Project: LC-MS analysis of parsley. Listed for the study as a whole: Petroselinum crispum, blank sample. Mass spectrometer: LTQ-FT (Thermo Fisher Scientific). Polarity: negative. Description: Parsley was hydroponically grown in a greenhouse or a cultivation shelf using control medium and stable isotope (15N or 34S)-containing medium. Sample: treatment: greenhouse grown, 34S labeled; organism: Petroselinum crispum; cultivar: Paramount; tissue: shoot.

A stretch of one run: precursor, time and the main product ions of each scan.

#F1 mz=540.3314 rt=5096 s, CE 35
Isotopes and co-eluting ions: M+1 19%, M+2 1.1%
#Mass	Relative
480.2072	999

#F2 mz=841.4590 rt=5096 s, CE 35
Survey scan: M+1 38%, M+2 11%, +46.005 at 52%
#Mass	Relative
591.2015	999
397.2054	954
647.2053	474
609.3787	448
379.2373	296
629.3726	250
797.6058	143
781.4838	120
782.6501	116
823.6669	114
736.8504	103
779.0783	98
795.2608	62
730.8456	56
662.8491	55
537.0927	54
559.2029	48
361.4252	48

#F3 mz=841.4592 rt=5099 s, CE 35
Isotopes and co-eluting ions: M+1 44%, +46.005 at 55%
#Mass	Relative
591.2048	999
397.2397	689
379.1625	610
609.2483	481
628.9846	363
647.3416	331
415.2276	261
249.2098	178
823.3437	100
304.9697	97
581.2800	92
822.7340	69
627.5748	68
715.1453	65
797.5189	58
817.8686	57
457.4300	53
710.6326	50

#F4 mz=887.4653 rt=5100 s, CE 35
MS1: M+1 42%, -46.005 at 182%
#Mass	Relative
841.2786	999
278.1854	673
855.2469	622
850.9477	556
843.1891	550
851.7369	507
799.6127	409
745.6048	393
685.7813	389
845.2481	357
567.5035	312
269.2052	311
679.5021	276
397.1936	275
473.5358	258
867.1519	246
523.8606	230
626.9404	230

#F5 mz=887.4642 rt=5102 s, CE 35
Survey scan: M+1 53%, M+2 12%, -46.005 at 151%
#Mass	Relative
498.7546	999
851.2630	785
843.4913	751
373.1898	457
819.2077	328
627.6263	318
461.3935	310
869.6848	310
607.8234	294
841.7584	292
783.4985	280
865.4795	247
782.5882	231
791.6360	227
283.2993	210
349.0634	198
353.0694	198
371.1190	197

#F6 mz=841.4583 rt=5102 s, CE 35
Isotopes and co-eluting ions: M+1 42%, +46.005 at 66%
#Mass	Relative
397.1562	999
592.1663	764
782.4338	566
610.1293	482
629.9892	391
765.6018	308
591.3177	286
647.3182	255
823.9789	247
818.3538	237
398.2120	232
414.6843	213
379.9859	204
648.1176	199
605.7252	191
806.4443	126
284.2314	115
497.4266	110

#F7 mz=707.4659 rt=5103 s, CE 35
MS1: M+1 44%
#Mass	Relative
279.3469	999
277.1924	874
663.1530	160
689.4025	156
445.4290	106
447.2781	83
690.3005	59
291.2112	59
703.2273	54
294.0532	54
618.9390	51
519.1581	48
651.3605	45
293.0891	42
582.2912	41
638.1109	39
474.0869	38
649.6531	36

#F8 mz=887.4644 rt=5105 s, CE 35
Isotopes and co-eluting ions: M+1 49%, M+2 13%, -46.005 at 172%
#Mass	Relative
528.2156	999
851.6199	899
746.8447	836
556.1809	789
741.5700	579
457.3486	552
858.8428	435
636.0527	435
745.5286	410
541.2970	410
699.3159	397
399.4102	376
813.4003	376
720.6210	376
841.2193	319
471.4237	299
827.3156	277
783.1039	258

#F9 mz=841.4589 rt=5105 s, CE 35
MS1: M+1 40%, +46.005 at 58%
#Mass	Relative
592.2924	999
591.5463	759
782.4011	652
379.1798	605
397.2210	593
648.2211	476
630.0925	351
647.2154	302
250.0671	266
806.6016	250
609.2036	228
824.4598	195
380.3307	192
762.5800	167
484.0497	136
799.2117	133
734.0850	130
706.0573	129

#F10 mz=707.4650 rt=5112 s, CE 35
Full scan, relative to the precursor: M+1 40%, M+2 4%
#Mass	Relative
279.2750	999
277.3102	584
445.2470	111
662.8618	106
447.4679	102
689.3803	95
661.2850	58
663.5976	44
653.6857	40
521.2314	39
671.2161	36
649.6655	33
536.3008	32
531.6707	30

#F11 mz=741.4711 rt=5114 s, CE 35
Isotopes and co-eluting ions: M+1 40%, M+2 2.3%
#Mass	Relative
505.3495	999
277.2326	112
279.3080	47
280.2814	38

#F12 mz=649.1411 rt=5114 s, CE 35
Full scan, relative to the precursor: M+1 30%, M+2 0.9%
#Mass	Relative
606.2802	999
631.6707	277
604.2221	275
614.1371	161
613.2061	159
605.4937	144
632.5510	135
607.0527	124
256.2214	87
612.1519	86
501.4368	84
519.4505	84
433.2900	82
547.6960	78
410.2968	74
611.1419	67
518.3458	65
559.5274	62

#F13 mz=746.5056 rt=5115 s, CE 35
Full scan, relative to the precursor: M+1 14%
#Mass	Relative
255.2376	999
279.2122	756
280.2973	492
681.7912	361
508.4962	290
415.2352	216
509.3190	209
510.3752	194
507.3462	148
416.2423	135
726.2571	130
731.6920	120
490.3439	120
700.3506	107
710.1028	101
489.5810	96
686.3968	68
701.1367	48

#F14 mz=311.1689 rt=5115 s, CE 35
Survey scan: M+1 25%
#Mass	Relative
183.9615	999
182.9752	920
293.2492	387
247.2733	175
267.1743	114
239.1689	95
185.0565	90
243.1588	50
268.1446	42
253.2317	41
196.9242	38
251.3168	38
269.2702	34
198.1143	31
265.0104	31

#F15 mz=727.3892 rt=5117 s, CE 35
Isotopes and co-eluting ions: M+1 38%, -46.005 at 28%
#Mass	Relative
663.1832	999
681.3043	906
249.2205	227
431.1289	152
303.2688	118
709.4160	110
643.3630	89
437.1912	73
449.3259	69
309.0183	67
725.6404	60
683.3102	45
453.2701	43
641.3480	40
241.2602	38
693.3848	36
574.3297	35
267.0932	35

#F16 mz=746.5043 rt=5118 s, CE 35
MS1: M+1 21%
#Mass	Relative
279.3000	999
255.2078	802
509.3923	277
682.0659	276
415.3156	237
281.3160	195
507.3655	172
508.3923	143
686.2897	110
489.0221	108
681.1209	92
416.4519	91
510.2873	86
391.3363	67
642.9351	58
490.4622	55
465.3775	55
702.0067	53

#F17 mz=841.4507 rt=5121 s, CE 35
#Mass	Relative
591.1731	999
397.1584	835
609.2567	549
379.2258	447
629.1047	440
805.3945	334
647.2079	276
415.1616	143
249.1628	138
795.0427	108
764.5478	91
429.0776	68
235.2656	60
779.7058	58
737.2133	45
707.0223	41
792.8918	36

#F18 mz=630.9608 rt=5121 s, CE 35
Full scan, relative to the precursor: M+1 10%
#Mass	Relative
281.0963	999
381.0541	739
331.0527	496
430.9915	400
279.2999	396
612.3073	315
219.0781	232
319.0617	214
369.1384	205
481.0969	195
435.0941	183
577.4446	175
572.3561	167
477.5052	163
585.0429	159
498.0599	149
586.7540	141
268.7979	139

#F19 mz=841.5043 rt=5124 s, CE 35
#Mass	Relative
591.2665	999
397.2344	670
609.3958	648
379.0890	559
805.5974	400
629.2752	394
823.4596	278
795.3716	175
781.6224	169
415.1107	164
647.3003	111
608.6932	90
249.2272	86
359.9542	62
581.1848	57
283.2634	55
807.5107	53
776.7849	53

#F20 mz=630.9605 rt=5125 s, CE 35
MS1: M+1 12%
#Mass	Relative
280.9846	999
330.9790	883
431.1519	822
563.2501	629
318.9253	527
381.1129	521
584.4868	484
585.4002	455
369.1213	434
613.4327	333
279.1922	309
594.3580	279
198.8729	271
608.3356	269
468.2952	240
236.2423	216
443.9609	211
612.2681	210

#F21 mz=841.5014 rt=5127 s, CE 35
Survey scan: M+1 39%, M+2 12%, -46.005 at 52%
#Mass	Relative
591.2271	999
609.2183	769
397.1385	526
647.2288	496
379.2471	492
415.1837	285
805.5114	187
249.2899	168
797.5483	148
781.4563	107
629.3954	101
593.3332	101
803.3709	94
795.5338	89
537.5861	87
628.6895	86
535.4595	77
810.3549	75

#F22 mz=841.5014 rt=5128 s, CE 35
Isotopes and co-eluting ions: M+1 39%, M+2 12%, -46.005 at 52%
#Mass	Relative
591.0600	999
780.3751	965
592.1268	762
397.2323	761
782.7503	739
806.4006	565
610.2296	551
782.1339	542
824.1166	477
648.2948	467
630.4024	430
804.1464	358
277.2236	288
758.2902	278
250.1138	270
378.9712	269
762.8165	242
398.3230	227

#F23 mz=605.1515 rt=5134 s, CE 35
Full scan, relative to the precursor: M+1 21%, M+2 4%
#Mass	Relative
269.0262	999
563.2446	778
473.1111	337
545.2424	303
443.1028	81
311.1762	39
455.1682	36

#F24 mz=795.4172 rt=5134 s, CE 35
#Mass	Relative
730.9726	999
633.3405	569
545.1934	508
749.3577	406
253.1719	402
309.2279	241
327.3533	166
651.4065	148
713.4885	147
748.7083	129
559.4146	108
291.2635	103
563.4705	78
751.3884	56
249.1866	53
485.3315	51
750.5457	37
777.3976	32

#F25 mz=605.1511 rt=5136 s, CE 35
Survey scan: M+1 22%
#Mass	Relative
269.1613	999
563.1937	632
473.2433	330
545.2103	326
311.1109	60
443.2368	50

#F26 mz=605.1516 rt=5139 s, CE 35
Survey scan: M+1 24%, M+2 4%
#Mass	Relative
269.1737	999
563.1826	603
473.1873	291
545.1592	288
311.1295	53
443.2294	36

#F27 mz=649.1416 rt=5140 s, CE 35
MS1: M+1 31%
#Mass	Relative
605.1961	999
603.3041	83
579.0499	55
631.1989	48
535.1351	45
612.3317	43
435.3075	37
589.2344	33
631.8329	31

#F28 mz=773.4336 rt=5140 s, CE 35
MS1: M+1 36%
#Mass	Relative
705.3958	999
513.4625	935
753.1876	796
687.4968	783
443.2470	755
719.5020	725
449.5217	558
755.6118	552
737.3651	418
537.2596	388
683.4451	354
727.7143	314
695.4973	313
536.3863	284
726.9656	269
743.7856	265
756.4682	253
503.3369	240

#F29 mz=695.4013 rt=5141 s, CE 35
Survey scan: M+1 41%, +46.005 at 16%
#Mass	Relative
631.0377	999
441.4413	82
677.5984	69
462.3314	39
676.9578	35
461.3351	32

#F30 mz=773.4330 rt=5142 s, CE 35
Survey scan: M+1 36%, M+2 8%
#Mass	Relative
689.1925	999
727.5708	639
728.9305	599
641.2397	453
726.8072	412
695.3183	411
716.4395	347
459.5006	276
765.1724	266
733.0181	248
718.8383	202
666.7077	193
416.2678	122
710.3126	121
699.1461	120
407.2501	116
700.1400	114
485.7816	114

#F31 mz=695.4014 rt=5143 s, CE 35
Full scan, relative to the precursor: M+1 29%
#Mass	Relative
630.9407	999
677.1470	126
441.4221	99
463.3375	78
462.3508	59
461.3032	58
415.3198	47
249.2988	39

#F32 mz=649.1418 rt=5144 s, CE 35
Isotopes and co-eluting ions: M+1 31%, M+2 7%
#Mass	Relative
605.1815	999
630.4257	65
582.9319	61
632.0820	55
413.4729	54
578.6356	40
281.0381	40
613.3887	39
640.6396	37
626.4850	36
614.1842	35
438.3774	34
503.4661	33

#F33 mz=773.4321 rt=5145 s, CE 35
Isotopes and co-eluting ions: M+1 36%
#Mass	Relative
728.8672	999
291.3203	577
727.1851	498
511.4103	429
688.8807	332
685.1732	327
719.3624	279
599.2800	264
445.4814	260
350.3817	248
737.2598	243
461.1967	242
537.2445	236
755.7105	220
701.0209	177
663.2267	159
399.3502	157
695.5789	151

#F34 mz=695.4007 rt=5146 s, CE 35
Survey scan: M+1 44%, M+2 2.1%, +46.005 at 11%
#Mass	Relative
630.9105	999
677.6953	127
462.2577	107
677.0097	106
461.2424	60
441.3068	51
415.3987	48
463.3433	40
651.1740	35

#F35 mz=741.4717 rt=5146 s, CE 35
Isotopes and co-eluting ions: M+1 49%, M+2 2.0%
#Mass	Relative
505.2403	999
277.2995	109
279.2431	67

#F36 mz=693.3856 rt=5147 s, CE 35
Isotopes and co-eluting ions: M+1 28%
#Mass	Relative
461.3337	999
443.2682	218
207.1475	127
225.2087	105
253.1905	93
674.7897	77
675.4843	70
531.3863	64
299.1293	41
457.3489	41
413.4833	41
647.3453	30

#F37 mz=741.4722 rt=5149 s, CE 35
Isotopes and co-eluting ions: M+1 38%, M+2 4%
#Mass	Relative
505.3405	999
277.2938	116
279.3051	85
280.2242	41

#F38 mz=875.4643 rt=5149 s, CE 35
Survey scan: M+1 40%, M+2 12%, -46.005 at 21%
#Mass	Relative
829.2542	999
828.5066	955
810.8962	694
514.2923	599
335.4178	477
488.7778	428
855.1191	416
857.5703	346
551.2030	328
817.4428	306
841.6657	295
743.0084	271
767.5991	259
833.4380	246
495.6716	222
593.4094	208
831.6030	194
657.1599	186

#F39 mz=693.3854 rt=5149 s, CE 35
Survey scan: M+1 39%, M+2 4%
#Mass	Relative
461.3316	999
443.2344	354
207.2094	122
675.2451	121
225.2560	103
249.1316	74
253.0279	73

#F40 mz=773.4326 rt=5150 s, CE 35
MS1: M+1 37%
#Mass	Relative
728.4145	999
543.4499	408
444.2550	307
612.5399	253
715.2513	207
700.1684	173
755.1352	163
431.0638	117
714.1376	117
614.6908	116
695.9384	116
446.3754	107
711.5279	105
743.5673	102
653.1039	102
473.0461	100
432.3912	97
583.3901	92

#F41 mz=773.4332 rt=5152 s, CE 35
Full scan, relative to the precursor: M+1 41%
#Mass	Relative
538.4796	999
728.5294	661
400.8959	428
687.0931	426
278.1185	421
442.2952	329
730.3162	317
592.2227	316
374.2382	302
581.4297	289
425.9730	288
505.2218	242
612.6201	233
753.8438	219
407.2750	217
536.1622	207
443.5430	205
727.5053	192

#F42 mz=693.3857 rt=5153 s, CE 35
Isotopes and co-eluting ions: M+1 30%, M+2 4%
#Mass	Relative
461.2977	999
443.3080	261
207.0842	111
675.1393	69
277.3344	66
225.2479	65
429.3975	52
253.1124	45
299.3702	42
413.3347	39

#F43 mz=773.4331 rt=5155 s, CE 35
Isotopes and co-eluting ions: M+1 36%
#Mass	Relative
728.8480	999
728.2200	672
756.5019	547
620.6295	512
512.1215	428
727.0644	428
703.5411	405
508.4980	376
708.7236	342
393.2740	320
714.2202	294
445.6772	273
488.4758	233
539.4268	210
705.3850	199
576.8205	198
715.2997	177
743.9783	177

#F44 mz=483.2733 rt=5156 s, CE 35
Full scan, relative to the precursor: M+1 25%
#Mass	Relative
255.2212	999
391.1586	34
227.0985	31

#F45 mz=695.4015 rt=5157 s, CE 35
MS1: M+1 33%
#Mass	Relative
632.1273	999
677.6978	656
678.4534	502
463.4249	489
631.4896	411
431.4523	297
462.5112	243
445.2885	171
397.2249	160
434.2463	155
464.2531	146
471.1202	134
478.4194	128
650.1964	119
416.0186	106
518.1733	100
280.2795	100
635.2821	97

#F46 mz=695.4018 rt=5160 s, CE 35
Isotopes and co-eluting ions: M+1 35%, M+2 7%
#Mass	Relative
632.0097	999
678.0583	658
442.2654	359
630.9658	331
441.2328	306
560.2037	228
265.0250	193
321.7935	190
678.8228	185
636.3980	162
547.3549	156
461.4879	141
434.3295	108
459.1379	108
660.0238	103
326.3076	94
371.0854	92
210.2034	92

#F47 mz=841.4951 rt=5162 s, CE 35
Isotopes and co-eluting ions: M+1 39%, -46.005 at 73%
#Mass	Relative
559.2301	999
631.0980	990
797.5212	669
781.0331	424
795.8445	402
820.7698	357
767.2390	341
415.4360	312
525.2641	252
597.9678	252
504.0169	240
277.2226	223
693.0078	215
781.7998	214
560.7930	211
432.0577	191
780.1666	190
563.2596	190

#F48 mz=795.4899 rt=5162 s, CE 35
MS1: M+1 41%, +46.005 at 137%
#Mass	Relative
731.0078	999
545.3360	291
309.3499	273
327.3657	266
253.1846	231
563.2650	179
291.2513	133
559.3920	121
749.3420	106
485.1614	75
774.8762	54
513.1218	34

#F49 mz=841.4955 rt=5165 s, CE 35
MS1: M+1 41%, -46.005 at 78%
#Mass	Relative
805.4363	999
813.5715	847
781.4619	787
823.5753	621
468.2366	607
756.7836	546
559.5641	490
749.6088	455
605.3613	420
732.1071	351
609.6566	342
815.2643	341
675.6883	336
769.5915	311
677.2164	311
253.1191	292
543.5974	253
512.7354	252

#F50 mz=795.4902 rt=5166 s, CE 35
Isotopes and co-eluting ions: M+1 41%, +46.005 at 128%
#Mass	Relative
730.9795	999
545.2037	328
253.1371	240
327.2740	153
559.4190	150
309.2887	149
291.2313	128
249.2223	113
563.2639	98
749.0042	59
749.6321	51
777.4966	47
485.0328	46
730.3419	34

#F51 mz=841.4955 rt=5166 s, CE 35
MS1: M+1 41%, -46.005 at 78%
#Mass	Relative
782.5501	999
806.0153	979
754.5588	398
766.0934	364
799.4896	353
762.2881	322
305.1163	280
780.5449	249
472.5417	246
795.9156	228
698.8309	206
812.4268	188
560.4995	187
605.3277	187
572.8735	184
712.4537	176
347.2590	156
798.6603	145

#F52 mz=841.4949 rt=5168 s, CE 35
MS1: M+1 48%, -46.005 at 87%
#Mass	Relative
602.3651	999
397.0404	790
709.6213	691
591.3499	686
781.3754	655
797.1597	643
677.4741	612
795.6769	609
764.4303	459
794.9986	411
643.8402	362
804.6169	357
689.4688	347
647.4972	324
552.3034	305
809.8651	278
529.3829	277
585.3735	222

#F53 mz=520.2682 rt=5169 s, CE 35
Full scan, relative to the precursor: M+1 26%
#Mass	Relative
433.2928	999
153.0514	92
501.3398	54
502.4651	47
475.3649	41

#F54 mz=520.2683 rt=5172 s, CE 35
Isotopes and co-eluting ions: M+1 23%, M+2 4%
#Mass	Relative
433.2935	999
152.9674	107
501.3640	49
502.3754	34

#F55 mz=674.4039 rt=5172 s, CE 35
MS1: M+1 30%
#Mass	Relative
279.2857	999
215.2446	951
476.3112	434
628.2410	53
412.3109	46
394.2079	42

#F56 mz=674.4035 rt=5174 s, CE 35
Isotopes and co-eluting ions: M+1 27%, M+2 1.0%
#Mass	Relative
279.3305	999
215.1644	909
476.3914	416
412.4567	36

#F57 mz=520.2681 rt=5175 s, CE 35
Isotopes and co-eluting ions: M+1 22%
#Mass	Relative
433.2137	999
153.0122	79
501.3334	46
502.4910	32
475.4243	30

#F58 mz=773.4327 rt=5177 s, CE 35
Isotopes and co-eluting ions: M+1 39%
#Mass	Relative
725.8279	999
737.6664	447
591.5695	440
743.5092	365
307.2896	356
537.2366	307
713.3792	302
668.8738	294
614.9449	260
726.9136	260
756.5109	253
742.6284	243
711.2938	243
705.6761	212
467.3582	210
644.5483	200
351.2153	178
753.2531	170

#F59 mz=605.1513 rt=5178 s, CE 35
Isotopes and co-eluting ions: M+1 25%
#Mass	Relative
269.0547	999
563.1301	651
473.1965	344
545.1227	311
443.1709	52
311.0646	43

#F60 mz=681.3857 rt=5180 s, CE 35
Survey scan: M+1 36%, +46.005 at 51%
#Mass	Relative
449.3166	999
249.2573	310
431.2575	204
663.3726	134
213.1513	132
253.1070	70
405.1745	51
637.2802	49
635.3676	48
279.2902	46
211.2666	42
281.1430	39
662.1400	31

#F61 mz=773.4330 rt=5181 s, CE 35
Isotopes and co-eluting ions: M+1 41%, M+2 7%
#Mass	Relative
727.3682	999
755.3894	405
705.2834	400
689.3248	396
729.4005	339
693.0020	331
555.3923	258
462.9788	211
655.2564	208
750.7542	206
735.4521	202
431.1991	185
663.1508	176
690.6985	161
331.8939	126
443.3559	98
695.0688	98
701.1432	94

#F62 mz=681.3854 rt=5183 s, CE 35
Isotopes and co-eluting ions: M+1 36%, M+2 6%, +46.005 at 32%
#Mass	Relative
449.3384	999
249.2834	350
431.2365	217
253.2221	76
663.6187	58
662.9044	35
211.2015	33

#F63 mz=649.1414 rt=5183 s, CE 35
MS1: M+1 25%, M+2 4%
#Mass	Relative
605.1956	999
631.4224	129
630.3150	111
613.2291	54
603.8500	49

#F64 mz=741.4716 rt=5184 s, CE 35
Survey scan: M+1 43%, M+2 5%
#Mass	Relative
505.2895	999
277.3373	101
279.1912	56
280.2954	34
723.2298	31

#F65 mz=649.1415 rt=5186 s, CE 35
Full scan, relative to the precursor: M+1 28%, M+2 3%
#Mass	Relative
605.1423	999

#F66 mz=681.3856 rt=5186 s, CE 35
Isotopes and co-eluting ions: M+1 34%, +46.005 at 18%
#Mass	Relative
449.2131	999
249.1991	307
431.2676	236
213.1045	70
253.0609	62
519.2669	47
663.1887	47
637.1663	31

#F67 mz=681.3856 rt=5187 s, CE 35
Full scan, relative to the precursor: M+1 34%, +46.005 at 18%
#Mass	Relative
449.2208	999
249.2188	376
431.2700	233
450.3633	209
213.0863	97
253.2106	56
432.3075	44
235.2261	31

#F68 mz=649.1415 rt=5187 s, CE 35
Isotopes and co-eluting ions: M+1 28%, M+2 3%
#Mass	Relative
606.2611	999
605.0605	120
620.2596	52
604.0403	51
497.1427	32

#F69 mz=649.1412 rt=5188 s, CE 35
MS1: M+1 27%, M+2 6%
#Mass	Relative
605.2256	999

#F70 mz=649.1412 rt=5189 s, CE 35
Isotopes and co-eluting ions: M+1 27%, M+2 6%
#Mass	Relative
606.2842	999
593.3624	73
547.2097	67
632.5781	59
587.5776	55
631.1353	51
565.5951	48
545.0908	47
497.5043	44
631.8658	41
612.1354	41
598.2004	38
280.1800	33
489.3362	31
307.0459	30

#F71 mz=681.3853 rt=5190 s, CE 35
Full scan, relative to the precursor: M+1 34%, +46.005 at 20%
#Mass	Relative
449.2830	999
249.2693	348
450.3739	260
431.2747	241
432.3150	91
253.1617	87
664.0488	45
213.1242	43
394.1671	34

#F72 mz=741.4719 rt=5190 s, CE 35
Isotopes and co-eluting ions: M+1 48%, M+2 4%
#Mass	Relative
505.3350	999
279.3201	51
280.3098	45
677.1524	34

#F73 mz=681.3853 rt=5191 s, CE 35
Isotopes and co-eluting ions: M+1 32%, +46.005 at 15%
#Mass	Relative
449.2761	999
431.2780	347
249.2579	293
450.3123	237
250.2693	91
432.4036	90
253.0857	68
213.2284	67

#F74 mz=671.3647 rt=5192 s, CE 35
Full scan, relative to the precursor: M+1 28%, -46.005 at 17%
#Mass	Relative
625.1355	999
627.2719	479
249.2198	316
485.2386	277
606.9453	239
279.2906	185
515.9830	91
417.3908	64
295.1637	59
635.3170	55
557.5178	52
253.0689	51
426.4709	50
637.5392	45
639.3159	45
265.1793	42
623.0212	39
597.5545	37
